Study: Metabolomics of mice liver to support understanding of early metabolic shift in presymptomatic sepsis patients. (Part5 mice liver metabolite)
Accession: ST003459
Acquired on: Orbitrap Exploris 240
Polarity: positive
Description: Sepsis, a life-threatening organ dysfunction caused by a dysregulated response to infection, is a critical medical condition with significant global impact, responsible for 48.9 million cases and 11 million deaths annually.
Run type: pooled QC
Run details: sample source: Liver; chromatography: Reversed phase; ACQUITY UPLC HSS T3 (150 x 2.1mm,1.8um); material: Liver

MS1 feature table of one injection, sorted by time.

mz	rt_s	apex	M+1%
484.384	574	2.5e5	-
158.096	574	1.2e5	-
291.253	574	1.0e6	-
680.425	574	8.8e5	31
600.468	574	7.2e5	40
494.324	574	4.6e5	-
308.280	574	3.9e5	-
440.358	574	2.5e5	-
335.279	574	2.4e5	-
433.776	574	2.3e5	63
782.570	574	2.3e5	-
408.253	574	1.7e5	-
279.232	574	1.4e5	-
396.332	575	2.9e5	-
352.306	575	2.1e5	-
284.331	576	6.1e5	-
936.569	576	4.4e5	66
297.242	576	1.2e5	-
330.337	576	5.8e5	-
724.451	576	4.8e5	36
298.274	576	1.5e5	-
455.288	577	1.1e6	51
892.542	577	6.8e5	59
644.495	577	2.4e5	-
341.172	577	2.3e5	-
253.216	577	1.8e5	-
848.515	578	1.2e6	49
433.274	578	4.5e5	-
115.038	578	1.4e5	-
241.216	578	2.4e5	-
768.479	578	2.0e5	-
422.311	579	1.1e6	24
593.442	579	2.5e5	-
320.243	579	2.0e5	-
298.347	579	1.4e5	-
236.072	579	1.2e5	-
760.463	580	1.4e6	58
405.285	580	8.8e5	24
375.290	580	4.2e5	59
387.274	580	2.6e5	-
579.426	580	1.7e5	-
366.777	580	1.7e5	-
185.117	580	9.7e5	-
397.304	580	3.4e5	-
199.133	580	2.2e5	-
139.112	580	2.1e5	-
325.178	580	2.1e5	-
121.101	580	1.2e5	-
716.437	581	1.2e6	48
231.159	581	7.4e5	-
452.280	581	1.8e5	-
593.944	581	1.4e5	-
541.335	581	1.3e5	-
672.411	582	9.9e5	50
318.264	582	5.9e5	-
628.384	583	8.0e5	38
746.559	583	1.4e5	-
496.306	583	2.4e5	-
177.112	583	1.7e5	-
584.358	584	5.1e5	47
372.347	584	4.1e5	-
394.329	584	2.5e5	-
444.362	585	3.6e5	-
540.332	585	3.4e5	-
557.413	585	1.8e5	-
449.317	585	1.4e5	-
746.457	585	1.2e5	-
343.296	586	2.0e5	-
267.194	587	1.8e5	-
535.400	588	1.4e5	53
279.232	588	1.2e5	-
227.201	589	2.9e5	-
406.120	589	2.1e5	-
209.190	589	1.5e5	-
115.039	590	1.4e5	-
294.920	591	1.2e5	-
299.221	591	1.2e5	-
214.217	591	2.4e5	-
383.141	591	2.2e5	-
339.214	591	1.2e5	-
301.238	593	1.5e5	-
343.332	594	6.8e5	25
289.237	595	1.5e5	-
311.220	595	1.4e5	-
571.931	595	1.4e5	-
253.216	595	1.8e5	-
513.387	595	1.2e5	-
127.112	596	1.2e5	-
285.242	597	2.9e5	-
243.195	597	1.7e5	-
276.290	597	1.3e5	-
329.211	597	1.8e5	-
412.379	597	1.6e5	-
356.352	597	1.4e5	-
701.409	597	1.3e5	-
590.322	598	3.3e5	-
571.429	598	2.4e5	-
570.421	598	1.3e5	-
371.101	599	3.2e5	41
526.395	599	1.5e5	-
463.131	599	1.1e6	43
480.157	599	2.8e5	-
297.082	599	2.8e5	-
445.120	599	2.7e5	-
223.064	599	2.0e5	-
481.158	599	1.5e5	-
167.055	599	1.5e5	-
482.369	599	1.2e5	-
566.322	600	3.8e5	-
503.822	602	3.3e5	-
687.244	602	2.0e5	-
367.251	602	1.7e5	-
358.241	602	1.7e5	-
542.322	602	1.2e6	27
294.240	602	3.9e5	-
549.416	602	1.9e5	-
400.342	602	1.7e5	-
348.275	602	1.3e5	-
272.258	603	1.3e6	18
353.230	603	3.6e5	-
502.293	603	1.9e5	-
549.918	604	1.4e5	-
309.240	604	1.3e5	-
360.362	608	1.5e5	-
228.232	609	9.6e5	16
87.084	609	2.2e5	-
250.214	609	1.5e5	-
299.258	612	8.2e5	21
321.240	612	1.5e5	-
313.274	612	4.9e5	-
503.822	613	1.1e6	-
507.793	613	4.7e5	-
521.773	613	3.0e5	-
527.403	614	1.8e5	-
261.242	615	5.6e5	14
303.289	615	1.7e5	-
320.316	615	1.7e5	-
568.340	616	4.5e5	35
394.214	616	1.6e5	-
311.295	616	1.5e5	-
363.172	617	7.5e5	22
385.154	617	4.3e5	-
305.269	617	2.0e5	-
326.269	617	1.7e5	-
194.115	618	5.0e5	-
283.263	618	3.8e5	20
587.366	619	1.2e5	65
544.340	620	3.9e5	32
370.295	621	1.9e5	-
520.340	624	1.0e6	22
570.356	624	1.9e5	-
701.409	624	1.2e5	-
127.112	624	1.2e5	-
115.039	625	1.4e5	-
441.330	626	1.2e5	-
364.342	627	5.1e5	21
471.236	627	4.6e5	22
444.299	627	3.2e5	-
487.210	627	1.8e5	-
347.315	627	1.7e5	-
371.101	627	5.1e5	30
449.254	627	3.1e5	-
776.574	630	1.3e5	-
228.232	631	3.9e5	-
688.521	631	3.3e5	45
314.268	631	1.6e5	-
505.390	631	1.3e5	84
644.495	633	4.3e5	39
279.232	634	1.5e5	-
488.325	635	8.1e5	25
408.368	635	5.9e5	25
600.468	635	5.5e5	-
515.262	635	2.9e5	-
531.237	635	1.3e5	-
493.280	635	2.7e5	-
391.342	635	1.2e5	-
384.194	635	1.2e5	-
379.238	636	4.3e5	36
250.086	636	2.7e5	-
362.211	636	1.7e5	-
496.340	636	1.3e5	-
485.811	637	6.5e5	-
546.355	637	6.1e5	35
325.235	638	9.7e5	19
194.115	638	6.8e5	-
188.128	638	2.4e5	-
172.133	639	8.8e5	10
285.242	639	4.2e5	18
173.117	639	2.5e5	-
361.307	639	1.4e5	-
352.246	639	1.4e5	-
303.253	639	4.8e5	-
294.920	639	2.9e5	-
749.464	640	1.3e5	71
507.794	641	1.8e5	-
727.450	642	2.4e5	57
732.547	642	2.2e5	37
559.289	642	1.2e5	-
452.395	643	6.8e5	27
532.351	643	6.7e5	23
401.338	643	2.3e5	-
261.221	643	1.7e5	-
705.437	645	2.7e5	97
483.377	645	1.2e5	-
644.495	645	4.2e5	-
683.424	645	3.8e5	86
601.471	646	2.0e5	-
149.961	647	1.7e5	-
661.411	647	6.2e5	63
556.442	648	5.8e5	31
639.398	649	6.3e5	77
529.382	649	1.3e5	-
576.378	649	3.3e5	-
496.421	650	7.2e5	28
512.416	650	5.8e5	35
716.516	650	1.3e5	-
507.368	650	1.2e5	-
617.385	651	7.9e5	77
336.326	651	3.5e5	22
368.425	651	3.4e5	29
87.077	651	2.5e5	-
468.390	652	4.8e5	32
299.258	652	2.2e5	-
281.247	652	1.5e5	-
424.363	652	3.5e5	-
595.372	653	8.1e5	82
672.490	653	1.7e5	-
380.337	653	1.4e5	-
463.342	654	1.5e5	65
573.358	655	9.2e5	72
441.330	655	1.5e5	-
540.447	656	4.6e5	29
628.463	656	2.3e5	-
551.345	656	8.3e5	76
620.404	656	2.1e5	-
399.359	657	4.9e5	27
584.437	658	2.5e5	39
776.573	658	2.1e5	55
529.332	658	8.6e5	59
468.289	658	1.4e5	-
397.304	658	1.3e5	-
732.547	660	3.5e5	39
507.319	661	6.0e5	66
540.411	661	2.5e5	29
584.472	661	2.0e5	-
664.428	661	1.4e5	-
253.214	662	6.2e5	15
688.521	662	5.1e5	46
255.232	662	4.2e5	-
237.221	662	1.8e5	-
952.578	663	2.0e5	95
644.494	664	6.8e5	32
485.306	664	4.1e5	24
71.086	664	2.6e5	-
496.385	664	2.0e5	-
716.516	664	1.2e5	-
600.468	666	8.2e5	34
496.340	666	6.0e5	29
908.552	666	3.4e5	55
463.293	666	1.4e5	-
413.266	666	1.0e6	28
556.442	667	1.0e6	33
312.362	667	1.9e5	-
358.368	667	1.8e5	-
452.358	667	1.4e5	-
864.526	668	4.0e5	52
512.416	668	1.1e6	31
429.240	668	1.7e5	-
422.327	668	1.4e5	-
468.389	670	1.2e6	30
820.500	670	4.2e5	54
292.285	671	3.2e5	-
659.288	671	3.0e5	-
637.305	671	2.9e5	35
584.437	671	2.6e5	30
297.241	671	2.0e5	-
407.337	671	1.5e5	-
675.261	671	1.4e5	-
424.363	672	1.2e6	31
512.316	672	1.4e5	-
380.337	673	9.5e5	24
363.311	673	6.2e5	24
776.473	673	4.3e5	52
319.284	673	1.0e6	22
336.311	673	6.4e5	22
699.267	674	3.1e5	-
684.297	675	1.3e5	-
732.447	675	3.7e5	50
269.247	676	3.2e5	-
309.240	676	1.4e5	-
556.342	677	1.4e5	-
688.421	678	3.1e5	56
280.263	678	2.0e5	-
470.812	678	1.3e5	-
683.293	679	6.4e5	-
601.373	679	1.3e5	-
644.395	680	2.1e5	-
600.368	680	1.9e5	-
645.399	680	1.7e5	-
349.237	681	1.9e5	-
790.588	682	1.7e5	48
426.324	682	1.2e5	-
746.563	684	3.1e5	40
87.085	684	1.2e5	-
289.274	685	2.0e5	-
698.264	685	9.4e5	-
702.537	685	4.4e5	45
485.811	687	1.2e6	-
660.308	687	9.4e5	-
294.920	687	8.2e5	-
503.822	687	6.8e5	-
507.793	687	3.8e5	-
471.795	687	3.5e5	-
521.773	687	2.8e5	-
481.817	687	1.2e5	-
691.350	687	1.5e5	-
658.510	688	6.3e5	38
513.415	689	1.8e5	-
614.484	691	7.7e5	35
554.409	691	1.6e5	-
790.588	691	1.5e5	-
570.458	693	9.0e5	39
661.312	693	3.2e5	-
548.452	693	2.2e5	36
526.431	695	9.1e5	34
553.407	695	4.7e5	-
522.356	696	1.9e5	-
482.405	698	8.3e5	29
438.379	698	5.8e5	-
371.363	699	2.8e5	-
272.258	699	1.9e5	-
255.232	699	4.3e5	21
377.326	699	1.6e5	-
237.221	699	1.4e5	-
277.214	700	1.2e5	-
315.253	701	4.9e5	23
340.358	701	1.8e5	-
747.567	701	1.2e5	-
449.360	704	1.2e5	-
270.316	704	1.7e5	-
371.316	705	1.2e6	23
554.176	705	6.1e5	40
702.536	705	3.9e5	-
371.101	705	3.6e5	30
537.149	705	1.2e5	-
393.298	706	2.5e5	26
427.378	706	2.4e5	-
658.510	707	5.1e5	-
369.384	708	2.0e5	-
614.484	709	6.6e5	40
430.389	710	7.6e5	23
485.811	710	9.4e5	-
503.822	710	5.3e5	-
294.920	710	3.6e5	-
507.793	710	3.0e5	-
471.796	710	3.0e5	-
521.773	710	2.5e5	-
470.812	710	2.0e5	-
271.206	710	1.2e5	-
570.458	712	8.2e5	32
526.431	714	8.5e5	33
377.229	715	2.5e5	-
348.274	715	1.2e5	-
686.505	716	1.7e5	46
270.279	716	1.6e5	-
642.479	717	2.5e5	-
300.290	719	3.8e5	23
394.353	720	2.7e5	-
388.394	720	2.2e5	-
598.452	721	2.9e5	46
533.280	721	1.6e5	-
694.496	725	1.5e5	-
388.342	728	1.4e5	-
554.429	728	2.6e5	-
510.400	729	2.9e5	31
702.536	729	1.5e5	-
279.249	730	1.5e5	-
278.245	732	8.1e5	-
658.510	732	2.0e5	42
466.374	733	2.0e5	-
344.316	733	1.6e5	-
521.327	733	1.4e5	-
614.484	733	2.4e5	-
297.279	735	1.8e5	-
570.458	737	3.1e5	29
526.431	739	3.3e5	27
422.348	741	1.2e5	-
482.405	742	2.7e5	30
479.371	744	3.3e5	30
438.379	744	3.0e5	-
598.452	744	2.7e5	28
289.274	745	3.4e5	19
439.378	745	2.7e5	27
385.379	745	1.9e5	-
394.353	746	2.3e5	-
427.303	746	2.0e5	-
554.428	747	2.1e5	39
350.327	748	1.7e5	-
333.300	749	2.6e5	-
348.275	749	2.2e5	-
